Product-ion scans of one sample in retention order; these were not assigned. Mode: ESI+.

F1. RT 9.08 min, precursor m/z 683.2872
strong (>30%): 161.1344 184.1560 213.1299 217.1108 226.9533 267.1354 288.9268 298.2688 301.1141 314.1807 317.2036 337.2433 349.2762 357.2083 508.5949 577.3940 648.4921 681.4678

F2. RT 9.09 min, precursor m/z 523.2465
strong (>30%): 235.1314 263.1625
medium (5-30%): 129.0716 131.0869 161.1321 225.1084 263.2698 264.1671 270.3118 275.2128 319.2238 321.2712 441.8097 443.3460 461.2503 482.2581 483.2243 518.3121

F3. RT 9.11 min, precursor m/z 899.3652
strong (>30%): 378.2082 419.2762 430.9069 483.3117 499.2936 699.4607 879.5304 897.5465
medium (5-30%): 119.0490 126.0600 189.1009 305.1018 321.1855 336.2066 447.7688 581.3748 695.3828 897.4708

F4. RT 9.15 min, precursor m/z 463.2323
strong (>30%): 173.0889 183.0628 207.1363 242.2896 273.1500 273.2010 301.2077 315.1913 316.2013 347.2601 386.2807 394.4660 417.2737 418.2886 428.3786 432.2912 439.7960 445.3653

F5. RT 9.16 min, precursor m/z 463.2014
strong (>30%): 110.0547 119.0837 131.0823 158.9646 165.0582 183.0644 189.1665 193.0921 267.0999 273.1450 277.2267 303.2231 315.1919 316.2123 400.3646 417.2797 445.3698 461.3188

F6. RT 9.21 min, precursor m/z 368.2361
strong (>30%): 111.1218 122.1101 124.1193 154.1216 163.1489 175.0778 182.1552 184.9103 224.0111 239.2020 241.2220 252.2644 280.2622 286.1164 326.3094 331.2446 349.1871 366.3144

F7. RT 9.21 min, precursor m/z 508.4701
strong (>30%): 90.9780 121.1007 133.1016 157.1234 169.0988 223.1303 232.9498 256.3101 331.1215 335.2185 339.1720 349.2578 357.2349 423.1598 463.2437 490.0542 505.3442 506.3897

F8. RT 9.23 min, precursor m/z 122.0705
strong (>30%): 103.9576 106.0635 107.0719 110.0629
medium (5-30%): 105.0710 105.9581 108.0804 109.0860 120.0802

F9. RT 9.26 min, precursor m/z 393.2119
strong (>30%): 291.1928 393.2076
medium (5-30%): 109.1026 110.0363 158.9679 177.1246 199.1446 201.1712 207.0959 235.1653 251.1636 263.1637 264.1645 265.1848 292.2014 319.2238 349.2908 375.2863

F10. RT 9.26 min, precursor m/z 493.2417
strong (>30%): 263.1623
medium (5-30%): 194.0996 195.0989 197.1164 235.1321 236.1341 237.1451 249.1462 264.1654 288.9179 319.2234 321.2343 368.2588 388.2889 406.1981 413.2548 425.1674 447.3383

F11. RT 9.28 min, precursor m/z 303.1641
strong (>30%): 301.1307
medium (5-30%): 113.0643 117.0664 146.1935 166.9657 189.1310 200.1539 211.1506 213.0430 216.1474 221.9965 226.1307 264.1261 283.2057 284.1844 291.0924 292.1731 301.2491

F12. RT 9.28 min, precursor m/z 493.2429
strong (>30%): 263.1617
medium (5-30%): 222.1581 235.1314 236.1366 264.1671 319.2246 320.2325 321.2448 447.3478
weak (<5%): 149.1167 165.0940 179.1066 223.1661 249.1488 265.1740 267.1292 277.1805 491.3150

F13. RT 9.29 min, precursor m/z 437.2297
strong (>30%): 263.1627 264.1652
medium (5-30%): 179.1119 207.1363 235.1312 249.1484 265.1684 265.9272 277.1770 278.1770 300.2000 319.2215 337.2381 434.0726 434.2931 435.3119
weak (<5%): 110.0442 432.1469

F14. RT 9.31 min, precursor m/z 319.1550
strong (>30%): 109.0632 118.9707 127.8895 160.1382 179.0292 184.8858 194.1275 199.1500 217.2134 237.1689 259.1755 262.1342 275.2091 303.1998 303.2968 317.1129 317.1432 317.2126

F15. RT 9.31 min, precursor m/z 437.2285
strong (>30%): 263.1635
medium (5-30%): 235.1314 264.1662 277.1756 319.2265 437.2329
weak (<5%): 236.1316 249.1459 321.2315

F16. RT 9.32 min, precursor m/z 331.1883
strong (>30%): 109.1026 110.1109 119.0856 131.0856 135.1181 145.0658 157.0984 161.1289 170.1327 173.1280 201.1646 217.1547 243.2121 249.1859 257.2301 270.8952 285.2228 329.1601

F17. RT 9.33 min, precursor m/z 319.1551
strong (>30%): 115.0063 137.0585 183.1178 219.0649 233.1501 278.2013 279.0483 301.2327 313.9725 317.1252 317.2105 317.3169

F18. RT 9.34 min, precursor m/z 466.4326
strong (>30%): 128.9606 147.0776 161.1293 167.0684 173.1411 199.1527 215.1770 225.1321 242.2800 265.9691 267.2004 288.1392 307.1835 385.2444 420.3438 453.2122 463.3070 463.3361

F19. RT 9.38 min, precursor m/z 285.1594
strong (>30%): 116.9802 117.0685 135.1157 137.1378 139.0013 163.1438 173.1386 196.0732 216.9262 221.1582 226.2585 227.1792 237.1844 253.1597 267.2102 269.2244 283.0977 283.1859

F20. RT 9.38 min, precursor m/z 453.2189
strong (>30%): 137.0353 157.0985 163.9276 177.1122 200.8555 213.1649 226.2324 236.1344 249.9185 255.1773 270.2833 276.1681 327.0718 397.3641 410.2486 411.1868 451.2830 451.3311

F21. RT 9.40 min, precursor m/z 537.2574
strong (>30%): 263.1622 319.2243
medium (5-30%): 122.0952 235.1314 264.1659 320.2288 491.3712 535.3379
weak (<5%): 236.1328 239.1265 249.1525 277.1766 321.2350 380.2969 393.2943 406.3065 483.2644 492.3749

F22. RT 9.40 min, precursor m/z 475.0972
strong (>30%): 147.1116 172.1138 177.0937 191.9078 197.0781 214.0841 218.1237 226.9604 250.1012 277.1109 279.0820 363.1945 411.9379 436.3683 459.2695 473.2074 473.2723 473.3272

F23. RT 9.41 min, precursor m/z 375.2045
strong (>30%): 102.9948 135.1134 233.1140 264.9255 267.2776 279.0255 295.2491 321.3390 331.2570 373.1174 373.2670

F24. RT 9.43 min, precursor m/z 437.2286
strong (>30%): 235.1320
medium (5-30%): 110.0347 149.0940 194.1285 209.1171 222.1595 236.1343 319.2250 320.2294 437.2322
weak (<5%): 121.0636 195.1349 223.1661 237.1425 249.1458 263.1621 292.2358 321.2372

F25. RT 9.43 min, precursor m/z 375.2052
strong (>30%): 110.1026 136.0215 137.1354 154.0654 167.1431 169.1194 175.1420 238.9465 246.2514 250.1575 268.2717 310.2078 317.2142 373.1157 373.2721

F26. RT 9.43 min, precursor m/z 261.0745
strong (>30%): 95.0811 109.0320 158.9419 203.0696 208.1770 218.1617 259.0776 259.1154 259.2781

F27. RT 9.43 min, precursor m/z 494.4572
strong (>30%): 153.0667 208.1139 226.9495 235.1295 251.1986 263.1727 270.3093 291.1975 293.1703 321.2388 349.2762 379.2651 392.2343 424.2164 447.3601 472.4151 492.3120 492.5412

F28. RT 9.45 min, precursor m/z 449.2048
strong (>30%): 327.0790 392.2344 393.2368 394.2435 409.2426 447.2853
medium (5-30%): 188.1010 198.1521 263.1660 268.8528 283.1895 298.1527 332.1985 337.1750 375.1771 406.3238 410.2386 446.2927

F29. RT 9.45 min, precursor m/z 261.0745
strong (>30%): 130.0684 139.0555 158.0680 181.9570 185.0568 203.0735 204.0747 216.7919 259.1241 259.2050 259.2842
medium (5-30%): 259.0874

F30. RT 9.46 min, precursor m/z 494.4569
strong (>30%): 142.9613 151.0795 156.1177 194.1224 204.9886 219.0184 222.1837 226.9506 235.1297 265.1624 277.1742 283.1660 321.2396 345.2464 369.2574 393.2306 491.3364 492.5441

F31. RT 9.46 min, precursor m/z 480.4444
strong (>30%): 110.0653 158.9649 181.0830 185.0622 193.1367 203.1029 226.9517 227.0027 247.1334 327.0828 407.3674 442.2957 463.3217 463.3689 477.2304 477.3184 478.3270 478.5222

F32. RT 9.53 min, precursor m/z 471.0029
strong (>30%): 172.1150 469.2903
medium (5-30%): 116.0519 200.9513 231.1795 232.1305 265.9617 270.0248 273.1479 286.0326 347.2636 395.1516 426.3873 428.2494 436.2516 468.2973 468.5458 469.3901

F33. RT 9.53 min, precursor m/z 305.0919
strong (>30%): 109.1029 123.1163 133.1062 137.1368 161.1346 163.1566 173.1255 175.1474 187.1548 189.1610 212.2362 242.1191 243.2173 257.1231 261.2221 269.2276 303.1046 303.2346

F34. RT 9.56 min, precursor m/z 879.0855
strong (>30%): 471.1051 473.1025
medium (5-30%): 116.0528 172.1165 226.9498 243.1046 286.0384 472.1068 474.1044 475.0988 875.4937
weak (<5%): 173.1176 218.0730 268.0271 309.2027 377.2140 678.8997 743.4694

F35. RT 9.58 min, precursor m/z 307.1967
strong (>30%): 109.1024 137.1324 151.1114 173.1365 179.1448 243.2101 261.2213 305.1561
medium (5-30%): 93.0700 95.0862 123.1162 143.1085 149.1325 151.1477 161.1339 177.1289 177.1643 262.2289

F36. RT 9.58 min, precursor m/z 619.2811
strong (>30%): 147.0773 148.1244 158.9644 189.1690 191.0622 197.9779 226.9510 236.2345 242.1994 264.2745 282.0981 289.2482 387.2812 416.8508 485.3299 604.6003 605.6027 617.3945

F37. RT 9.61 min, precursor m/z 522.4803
strong (>30%): 184.8921 195.0661 195.1078 215.1600 236.1317 241.1915 253.0112 270.3131 275.1537 313.2439 319.2346 391.9451 453.1540 476.3730 479.2786 489.5178 520.4440 520.5774

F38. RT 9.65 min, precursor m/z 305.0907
strong (>30%): 91.0579 123.1174 124.1218 133.1020 149.0247 157.1113 159.1194 163.1172 179.1469 182.9354 214.0204 243.2121 249.1302 253.1412 261.2238 303.1016 303.1379 303.1828

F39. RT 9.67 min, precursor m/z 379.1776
strong (>30%): 149.0245 167.0338 226.9537 303.2325 333.2789 377.3015
medium (5-30%): 48.0260 184.0807 249.0701 262.8859 275.1667 329.7762 360.7831 372.2455 376.2559 376.2953 377.0213 377.2544

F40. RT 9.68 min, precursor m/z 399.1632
strong (>30%): 301.1394 397.3347
medium (5-30%): 119.0469 122.0663 137.1007 153.1285 155.1865 158.9622 159.1103 175.1133 177.0038 177.1706 198.1155 213.7931 287.1290 351.0491 356.2618 397.1860

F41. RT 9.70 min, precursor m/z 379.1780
strong (>30%): 149.0241
medium (5-30%): 101.0033 104.9733 143.1754 150.0265 167.0348 169.0912 181.0159 198.1267 203.1493 252.1952 266.1449 266.1838 282.8511 303.2305 376.2468 377.1257 377.2950

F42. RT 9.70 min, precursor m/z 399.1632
strong (>30%): 301.1395
medium (5-30%): 160.1234 161.1019 162.0732 171.0015 189.0126 189.0894 193.1282 243.9559 297.1603 339.9718 357.2729 362.3231 363.3313 396.3696 397.1781 397.2134 397.3124

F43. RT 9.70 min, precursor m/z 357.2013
strong (>30%): 105.0740 107.0864 131.0878 133.1023 147.1177 159.1213 161.1343 173.1342 176.1524 185.1325 187.1108 195.1141 199.1481 201.1634 267.2107 269.2288 293.2269 311.2373

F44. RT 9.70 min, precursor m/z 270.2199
strong (>30%): 95.0890 113.1046 120.0913 128.0924 150.1343 164.9893 192.2168 207.1393 223.1990 244.8655 252.2728 254.8630 268.1060 270.2214

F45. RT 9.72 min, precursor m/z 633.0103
strong (>30%): 223.0640 226.9511 362.9268 371.0980 372.1029 373.1015 374.1021 430.9089
medium (5-30%): 149.0430 224.0625 225.0568 299.0610 355.0685 356.0702 357.0646 358.0669 448.1208 449.1289

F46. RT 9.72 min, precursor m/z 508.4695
strong (>30%): 130.1614 163.0704 193.0869 213.1769 222.1688 232.1127 236.1415 256.3000 257.2608 277.1907 284.3257 306.8949 331.1619 371.1562 372.8065 429.2733 474.7198 506.3279

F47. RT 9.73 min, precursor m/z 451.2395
strong (>30%): 235.1314 263.1632
medium (5-30%): 123.0467 140.0428 153.0006 165.0278 180.1149 193.1256 231.1346 236.1360 264.1708 294.2895 307.1599 319.2270 381.3109 385.1713 417.2962 428.8034

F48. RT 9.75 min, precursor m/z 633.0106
strong (>30%): 225.0593 226.9543 362.9260 371.0961 372.0988 373.1009 374.0987 430.9103 447.1119
medium (5-30%): 118.0372 223.0561 298.0798 319.2128 327.0030 355.0712 356.0646 357.0681 569.3245

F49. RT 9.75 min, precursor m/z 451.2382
strong (>30%): 235.1315 263.1605
medium (5-30%): 133.0856 145.1008 161.1346 194.1470 226.9525 264.1649 265.1813 269.8680 291.1991 312.9864 317.1655 319.2241 347.2531 370.2056 431.3117 449.3055

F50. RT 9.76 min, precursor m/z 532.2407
strong (>30%): 123.0818 135.0070 197.1334 203.1179 235.1289 249.1453 263.1649 319.2284 321.2711 376.9360 387.2952 465.3705 477.3339 489.2150 495.3324 517.3429 521.3676 529.3445

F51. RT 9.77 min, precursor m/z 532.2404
strong (>30%): 133.0858 173.1545 217.0731 235.1332 236.1346 263.1641 271.2069 276.1581 296.1527 314.7458 511.2245 521.3719 529.3220 529.4133 529.8121 529.8760 530.3760 530.5283

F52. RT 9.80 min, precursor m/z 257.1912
strong (>30%): 229.2162
medium (5-30%): 103.0807 135.1183 145.1203 230.2202 247.2261 248.2250
weak (<5%): 62.9073 126.1027 177.1656 187.0546 209.1895 217.0294 218.0389 229.2490 247.2829 255.0667 255.1556

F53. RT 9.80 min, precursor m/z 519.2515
strong (>30%): 235.1315 263.1659 319.2242 477.3391 517.4491
medium (5-30%): 166.0879 177.1346 214.1544 219.1010 320.2333 349.1954 349.2684 356.3112 498.2031 516.3669 517.2183 517.3061 517.3715

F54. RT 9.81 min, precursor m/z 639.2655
strong (>30%): 175.1136 199.0972 206.0870 228.1375 229.0731 235.0934 237.1512 283.1729 283.2643 293.1677 299.1707 300.7871 345.1697 356.3036 363.1346 398.2382 617.5018 637.4072

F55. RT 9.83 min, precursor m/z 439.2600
strong (>30%): 147.1133 219.1388 233.1880 301.2142 437.2350
medium (5-30%): 137.1309 149.1330 151.0744 151.1149 161.1346 175.1493 177.1277 177.1520 179.1572 245.0728 285.2320 305.9088 367.3055

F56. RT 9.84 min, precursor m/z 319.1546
strong (>30%): 279.2286
medium (5-30%): 137.0633 144.1030 160.1133 184.8887 206.1180 230.2216 241.2005 245.0541 251.1249 276.7168 279.1318 280.2278 297.2350 301.7432 317.1143 317.2063 317.2535

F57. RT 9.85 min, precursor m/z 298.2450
strong (>30%): 229.2164 257.2497 258.2515
medium (5-30%): 93.0720 95.0909 125.0967 150.1123 173.1308 184.8887 191.1862 198.1069 215.1977 230.2189 240.2342 251.1989 263.2311 279.2249 286.6890

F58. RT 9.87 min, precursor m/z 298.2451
strong (>30%): 223.2027 229.2198 251.2029 257.2478
medium (5-30%): 135.1231 162.0661 163.1216 182.9464 228.1648 233.9418 243.0281 247.0275 247.2315 252.2101 258.2464 258.2694 283.1781 294.2423

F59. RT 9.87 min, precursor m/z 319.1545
strong (>30%): 184.8893 261.1698 279.2286 279.2624 280.1676 280.2326 294.1092 316.2169 317.2071 317.3219

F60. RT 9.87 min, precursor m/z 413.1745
strong (>30%): 410.4725 411.4811
medium (5-30%): 95.0873 111.1202 134.0958 243.9565 245.0642 271.1454 289.1920 325.1717 343.1206 351.2962 372.2427 411.1763 411.2158 411.2746 411.3234 411.4184

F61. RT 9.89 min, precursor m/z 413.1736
strong (>30%): 410.4706 411.4756
medium (5-30%): 205.1601 245.1205 267.2084 273.0329 273.1775 275.1974 279.9248 301.1443 350.2716 352.2952 353.2910 355.2760 371.1643 394.1990 397.2906 411.2530

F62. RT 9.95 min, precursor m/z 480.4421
strong (>30%): 185.0168 220.9493 231.1717 235.1273 251.1608 275.1564 284.3282 303.2064 337.7717 341.2696 418.2887 441.2981 445.3028 448.7274 460.2829 460.3128 461.3423 477.3287

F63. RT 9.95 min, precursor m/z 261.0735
strong (>30%): 133.1024 144.1850 203.0622 206.1619 215.0557 219.1046 258.3064 259.0649 259.1096 259.1515 259.2803

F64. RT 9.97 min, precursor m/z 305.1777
strong (>30%): 167.9954 227.1446 249.1562 255.2106 283.7938 303.1089 303.1371 303.2019 303.2296

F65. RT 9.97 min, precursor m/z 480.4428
strong (>30%): 113.0988 155.0758 188.0991 201.0559 233.1822 275.1656 276.1656 412.2473 417.2479 446.9676 459.0078 461.3256 463.8021 477.2225 477.3361 477.4921 478.3445 478.4377

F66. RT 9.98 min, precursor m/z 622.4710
strong (>30%): 236.2367 237.2391 264.2687 604.6017 605.6046
medium (5-30%): 48.9811 141.0744 224.2383 225.2411 250.2525 252.2744 254.2469 265.2703 282.2804 586.5977 619.4036 620.4000 620.9108

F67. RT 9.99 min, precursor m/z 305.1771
strong (>30%): 111.1123 122.9371 127.1133 137.1319 144.0134 204.1332 212.2467 238.8994 249.1316 265.2094 294.0184 303.1075 303.1376

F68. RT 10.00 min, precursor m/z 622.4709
strong (>30%): 236.2364 264.2704 604.6030 605.6063
medium (5-30%): 193.1572 205.1238 224.2370 226.9536 237.1495 237.2414 254.2531 265.2807 268.2753 311.3154 586.5912 604.6877 619.3875 620.4376

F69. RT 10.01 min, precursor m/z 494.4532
strong (>30%): 177.1666 241.0881 248.1777 263.0652 279.1373 353.2059 355.1797 385.2369 386.2505 413.2787 414.2868 435.2857 441.2993 442.7965 477.8279 491.3122 492.3884 492.5518

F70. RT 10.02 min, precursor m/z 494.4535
strong (>30%): 123.0807 177.0371 183.0228 213.0914 226.9527 242.2949 255.1384 259.0564 277.1929 288.9298 292.9722 295.1937 331.2840 425.1146 435.2756 454.1240 491.3328 492.5536

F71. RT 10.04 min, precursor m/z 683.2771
strong (>30%): 158.9679 171.1222 200.9532 226.9532 242.8496 256.9915 273.1493 291.1596 291.1902 353.1879 379.1991 413.2623 414.2684 428.2136 567.3502 660.4512 662.4677 680.4474

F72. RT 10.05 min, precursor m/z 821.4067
strong (>30%): 429.2408 430.2427
medium (5-30%): 149.0258 158.9649 184.0661 226.9516 241.1038 245.1154 287.0724 294.9510 353.1842 362.9292 400.2369 413.2657 414.2792 430.9122 431.2399 818.5052

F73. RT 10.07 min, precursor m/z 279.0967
strong (>30%): 149.0243
medium (5-30%): 121.0287 150.0265 151.9770 167.0341 168.0332 216.0204
weak (<5%): 121.1040 141.1385 151.0315 160.9894 171.9690 205.0013 222.0101 238.0636 241.0078 254.0650 257.0710

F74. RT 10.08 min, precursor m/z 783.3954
strong (>30%): 393.2976 413.2658
medium (5-30%): 301.1409 394.3016 414.2686
weak (<5%): 281.1714 395.3029

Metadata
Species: Cyanobacteria
Mass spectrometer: maXis
Preparation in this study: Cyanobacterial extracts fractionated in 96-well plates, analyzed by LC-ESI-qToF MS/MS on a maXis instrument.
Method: LC-ESI-qToF MS/MS, maXis
Dataset: Cyanobacteria
